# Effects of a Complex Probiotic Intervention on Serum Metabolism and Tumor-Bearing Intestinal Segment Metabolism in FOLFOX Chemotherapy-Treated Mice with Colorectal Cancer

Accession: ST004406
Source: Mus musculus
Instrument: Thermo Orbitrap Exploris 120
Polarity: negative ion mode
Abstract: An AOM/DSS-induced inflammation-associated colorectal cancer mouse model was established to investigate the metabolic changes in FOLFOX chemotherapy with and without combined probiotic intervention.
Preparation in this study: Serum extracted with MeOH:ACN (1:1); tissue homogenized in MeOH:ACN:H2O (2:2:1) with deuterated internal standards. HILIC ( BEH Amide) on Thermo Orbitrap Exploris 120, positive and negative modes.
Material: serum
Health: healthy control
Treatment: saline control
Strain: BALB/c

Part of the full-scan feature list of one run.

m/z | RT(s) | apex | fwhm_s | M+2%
89.022 | 152 | 1.2e5 | 5 | -
300.951 | 152 | 1.2e5 | 4 | -
145.014 | 152 | 1.2e5 | 6 | -
390.212 | 152 | 1.1e5 | 3 | -
97.004 | 152 | 1.0e5 | 4 | -
169.833 | 152 | 9.9e4 | 3 | -
170.833 | 152 | 9.8e4 | 10 | -
200.042 | 152 | 9.7e4 | 6 | -
253.144 | 152 | 9.5e4 | 4 | -
136.863 | 152 | 9.5e4 | 13 | -
157.036 | 152 | 8.9e4 | 5 | -
274.103 | 152 | 8.1e4 | 4 | -
168.836 | 152 | 7.0e4 | 4 | -
695.216 | 152 | 6.9e4 | 2 | -
135.894 | 152 | 6.6e4 | 6 | -
172.830 | 152 | 6.4e4 | 4 | -
356.170 | 152 | 6.1e4 | 11 | -
127.897 | 152 | 6.0e4 | 20 | -
401.180 | 152 | 5.9e4 | 4 | -
158.938 | 152 | 5.8e4 | 7 | -
195.905 | 152 | 5.8e4 | 4 | -
82.954 | 152 | 5.7e4 | 4 | -
299.185 | 152 | 5.5e4 | 4 | -
259.815 | 152 | 5.3e4 | 4 | -
300.066 | 152 | 5.3e4 | 4 | -
167.836 | 152 | 5.2e4 | 4 | -
329.232 | 152 | 5.0e4 | 4 | -
89.027 | 152 | 5.0e4 | 3 | -
236.952 | 152 | 5.0e4 | 4 | -
317.050 | 152 | 5.0e4 | 3 | -
206.045 | 152 | 4.9e4 | 6 | -
171.831 | 152 | 4.9e4 | 4 | -
260.077 | 152 | 4.9e4 | 11 | -
112.015 | 152 | 4.8e4 | 11 | -
160.841 | 152 | 4.3e4 | 4 | -
254.114 | 152 | 3.9e4 | 10 | -
126.905 | 152 | 3.8e4 | 4 | -
235.120 | 152 | 3.8e4 | 10 | -
162.838 | 152 | 3.6e4 | 4 | -
81.045 | 152 | 3.5e4 | 7 | -
125.035 | 152 | 3.5e4 | 21 | -
251.095 | 152 | 3.3e4 | 8 | -
311.185 | 152 | 3.3e4 | 4 | -
99.021 | 152 | 3.3e4 | 13 | -
135.971 | 152 | 3.2e4 | 6 | -
239.128 | 152 | 3.1e4 | 14 | -
282.995 | 152 | 3.1e4 | 12 | -
211.133 | 152 | 3.1e4 | 5 | -
185.118 | 152 | 2.9e4 | 15 | -
203.988 | 152 | 2.8e4 | 7 | -
206.020 | 152 | 2.7e4 | 27 | -
224.067 | 152 | 2.7e4 | 3 | -
185.154 | 152 | 2.6e4 | 11 | -
126.056 | 152 | 2.6e4 | 14 | -
265.074 | 152 | 2.5e4 | 30 | -
267.089 | 152 | 2.5e4 | 18 | -
437.289 | 152 | 2.5e4 | 6 | -
174.828 | 152 | 2.3e4 | 10 | -
358.168 | 152 | 6.5e5 | 3 | -
75.008 | 152 | 3.3e5 | 8 | -
204.030 | 152 | 1.6e5 | 6 | -
389.020 | 152 | 1.2e5 | 4 | -
160.040 | 152 | 1.2e5 | 5 | -
404.994 | 152 | 8.7e4 | 3 | -
297.170 | 152 | 6.3e4 | 3 | -
90.009 | 152 | 5.2e4 | 10 | -
205.028 | 152 | 4.5e4 | 4 | -
283.967 | 152 | 4.4e4 | 5 | -
97.040 | 152 | 3.8e4 | 4 | -
219.844 | 152 | 3.6e4 | 4 | -
115.014 | 152 | 3.0e4 | 5 | -
277.103 | 152 | 2.7e4 | 6 | -
323.149 | 152 | 2.6e4 | 3 | -
301.216 | 152 | 2.4e4 | 24 | -
156.004 | 152 | 2.4e4 | 6 | -
215.082 | 153 | 3.4e5 | 4 | -
173.026 | 153 | 2.8e5 | 3 | -
267.993 | 153 | 1.9e5 | 5 | -
617.272 | 153 | 1.7e5 | 3 | -
172.029 | 153 | 6.7e4 | 3 | -
158.020 | 153 | 5.9e4 | 5 | -
264.021 | 153 | 4.4e4 | 4 | -
263.037 | 153 | 3.1e4 | 9 | -
368.944 | 153 | 2.5e4 | 4 | -
188.035 | 153 | 2.3e4 | 21 | -
159.010 | 154 | 8.2e4 | 3 | -
220.031 | 154 | 3.3e4 | 5 | -
260.088 | 154 | 3.0e4 | 6 | -
149.944 | 154 | 2.7e4 | 10 | -
242.014 | 154 | 2.6e4 | 19 | -
171.092 | 154 | 2.5e4 | 3 | -
571.287 | 154 | 9.2e5 | 3 | -
341.083 | 154 | 6.5e5 | 10 | -
325.088 | 154 | 6.5e5 | 8 | -
243.159 | 154 | 1.2e5 | 4 | -
203.045 | 154 | 9.9e4 | 6 | -
425.122 | 154 | 8.7e4 | 6 | -
330.031 | 154 | 7.6e4 | 7 | -
593.272 | 154 | 6.1e4 | 3 | -
159.056 | 154 | 5.0e4 | 14 | -
